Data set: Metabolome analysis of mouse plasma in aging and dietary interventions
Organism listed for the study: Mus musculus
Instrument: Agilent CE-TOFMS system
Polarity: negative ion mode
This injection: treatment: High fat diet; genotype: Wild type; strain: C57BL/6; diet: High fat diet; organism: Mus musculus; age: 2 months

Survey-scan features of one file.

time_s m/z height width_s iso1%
312 118.185 1.9e3 5 -
312 121.688 1.5e3 5 -
312 59.945 7.6e3 7 -
312 92.291 3.5e3 5 -
312 118.160 1.9e3 4 -
313 60.315 5.2e3 5 -
313 91.035 1.8e3 5 -
314 194.984 2.9e3 27 -
314 92.470 2.1e3 5 -
314 121.637 1.6e3 5 -
314 117.946 1.4e3 4 -
315 61.486 1.8e3 5 -
315 118.908 1.6e3 7 -
316 60.206 6.3e3 7 -
316 61.637 1.6e3 5 -
316 59.923 7.6e3 4 -
316 194.989 2.4e3 5 -
317 92.246 4.1e3 8 -
317 120.549 3.3e3 5 -
317 118.971 1.6e3 4 -
318 60.166 7.1e3 45 -
318 58.767 4.1e3 5 -
318 118.350 1.8e3 6 -
319 59.859 8.6e3 7 -
319 682.022 1.6e3 20 -
320 58.967 4.3e3 5 -
320 58.682 3.7e3 6 -
320 118.641 1.7e3 10 -
320 119.981 6.1e3 5 -
320 77.022 1.7e3 16 -
321 94.015 4.7e3 21 -
321 91.035 2.0e3 5 -
321 121.586 1.6e3 7 -
322 60.184 6.7e3 8 -
322 61.163 2.3e3 6 -
322 120.997 2.2e3 3 -
322 120.766 2.7e3 5 -
322 92.430 2.5e3 6 -
323 60.822 2.6e3 5 -
324 59.842 9.0e3 7 -
324 60.899 2.8e3 11 -
324 121.342 1.9e3 7 -
324 121.496 1.7e3 14 -
324 118.502 1.7e3 6 -
324 94.992 1.6e3 26 -
324 58.704 4.2e3 11 -
324 61.090 3.1e3 3 -
324 121.470 1.8e3 11 -
325 61.272 2.0e3 9 -
326 121.227 2.3e3 7 -
326 121.676 1.5e3 7 -
327 60.202 6.1e3 3 -
327 61.399 1.8e3 5 -
328 120.485 3.8e3 7 -
328 72.995 1.4e3 20 -
328 60.148 7.0e3 5 -
328 120.588 3.3e3 5 -
328 120.862 2.6e3 5 -
328 62.031 2.3e3 7 -
330 106.021 2.2e3 23 -
331 60.428 4.4e3 8 -
331 118.078 1.9e3 6 -
332 92.448 2.2e3 5 -
332 682.029 1.5e3 10 -
332 61.783 1.4e3 8 -
333 60.559 3.7e3 7 -
333 61.194 2.3e3 8 -
334 58.713 4.1e3 9 -
334 122.041 2.7e3 9 -
334 94.991 1.6e3 12 -
334 92.336 3.1e3 7 -
334 118.375 1.8e3 8 -
335 120.485 4.0e3 5 -
335 61.500 1.6e3 5 -
336 61.094 2.9e3 5 -
336 120.978 2.4e3 5 -
336 61.774 1.4e3 5 -
336 120.173 7.2e3 15 -
336 58.967 4.2e3 7 -
336 144.996 2.4e3 17 -
338 118.805 1.7e3 5 -
338 58.919 4.2e3 13 -
338 60.763 3.0e3 5 -
338 118.882 1.6e3 8 -
338 61.760 1.4e3 5 -
339 59.823 9.0e3 5 -
339 120.274 5.4e3 5 -
339 58.838 4.2e3 7 -
339 121.508 1.8e3 5 -
340 60.283 5.3e3 6 -
340 58.762 4.2e3 6 -
340 92.218 4.0e3 5 -
340 124.040 2.7e3 5 -
340 89.024 1.4e3 26 -
340 94.016 4.4e3 23 -
342 92.162 9.1e3 8 -
342 61.263 2.1e3 6 -
342 62.061 1.4e3 6 -
342 61.851 1.4e3 7 -
343 194.989 2.4e3 5 -
343 150.044 1.6e3 7 -
344 106.021 1.8e3 11 -
344 119.975 6.4e3 6 -
344 118.116 1.9e3 6 -
346 60.224 5.9e3 8 -
346 92.291 3.7e3 6 -
346 121.752 1.4e3 6 -
346 120.971 2.3e3 11 -
346 118.603 1.7e3 6 -
346 117.978 1.6e3 7 -
348 59.936 7.5e3 6 -
348 61.299 2.0e3 5 -
348 60.184 6.6e3 56 -
348 120.395 4.4e3 6 -
348 120.843 2.7e3 9 -
348 61.190 2.3e3 9 -
348 92.481 2.1e3 9 -
348 92.526 2.0e3 7 -
350 124.036 2.8e3 108 -
350 58.651 3.9e3 7 -
350 194.984 2.8e3 19 -
350 152.064 2.3e3 46 -
350 77.023 1.4e3 9 -
351 92.218 4.1e3 6 -
351 682.022 1.6e3 19 -
352 118.933 1.8e3 4 -
352 61.245 2.1e3 5 -
352 106.021 2.1e3 7 -
352 118.059 1.9e3 17 -
353 92.133 1.0e4 15 -
353 119.988 6.1e3 8 -
354 94.018 4.6e3 5 -
354 61.409 2.0e3 3 -
355 60.247 5.9e3 5 -
355 121.496 1.8e3 5 -
355 72.993 1.4e3 22 -
356 60.288 5.5e3 4 -
356 60.736 3.2e3 9 -
356 118.072 1.8e3 6 -
358 61.591 1.6e3 8 -
358 65.998 1.4e3 14 -
358 106.025 1.9e3 6 -
359 58.910 4.1e3 11 -
359 61.336 2.0e3 5 -
360 120.268 5.1e3 5 -
360 61.185 2.3e3 9 -
360 118.312 2.0e3 6 -
360 118.476 1.8e3 6 -
360 150.048 1.7e3 21 -
360 60.356 4.8e3 9 -
361 119.694 1.1e4 4 -
361 118.375 1.8e3 6 -
362 61.299 2.2e3 5 -
362 61.281 2.0e3 5 -
362 118.343 1.9e3 5 -
362 682.030 1.6e3 6 -
362 59.743 1.1e4 7 -
362 121.432 1.9e3 4 -
363 119.745 9.9e3 5 -
363 92.191 4.6e3 9 -
363 58.981 4.0e3 9 -
363 92.526 2.0e3 6 -
363 94.992 1.6e3 17 -
364 60.704 3.1e3 5 -
364 121.175 2.5e3 12 -
364 60.301 5.2e3 5 -
366 121.336 2.0e3 3 -
366 122.041 2.6e3 6 -
366 144.996 2.5e3 51 -
367 94.015 4.6e3 30 -
367 118.059 1.7e3 5 -
368 92.335 3.0e3 7 -
368 121.278 2.1e3 5 -
368 106.025 2.0e3 7 -
369 121.201 2.3e3 10 -
369 120.952 2.3e3 7 -
369 294.975 2.2e3 5 -
370 121.772 1.4e3 4 -
371 65.998 1.5e3 10 -
372 59.846 9.2e3 5 -
372 92.190 4.8e3 7 -
372 61.258 2.2e3 5 -
372 194.984 2.7e3 5 -
372 61.427 1.8e3 7 -
373 60.129 8.4e3 4 -
373 119.898 7.1e3 7 -
373 118.337 1.9e3 14 -
374 682.021 1.8e3 22 -
375 194.989 2.5e3 13 -
375 61.481 1.8e3 7 -
376 61.190 2.3e3 13 -
376 118.921 1.8e3 5 -
376 77.024 1.7e3 9 -
376 118.035 1.8e3 10 -
377 58.535 2.6e3 7 -
377 137.047 2.2e3 102 -
377 118.300 2.0e3 8 -
378 58.625 3.7e3 7 -
378 59.895 8.0e3 9 -
378 194.984 2.8e3 24 -
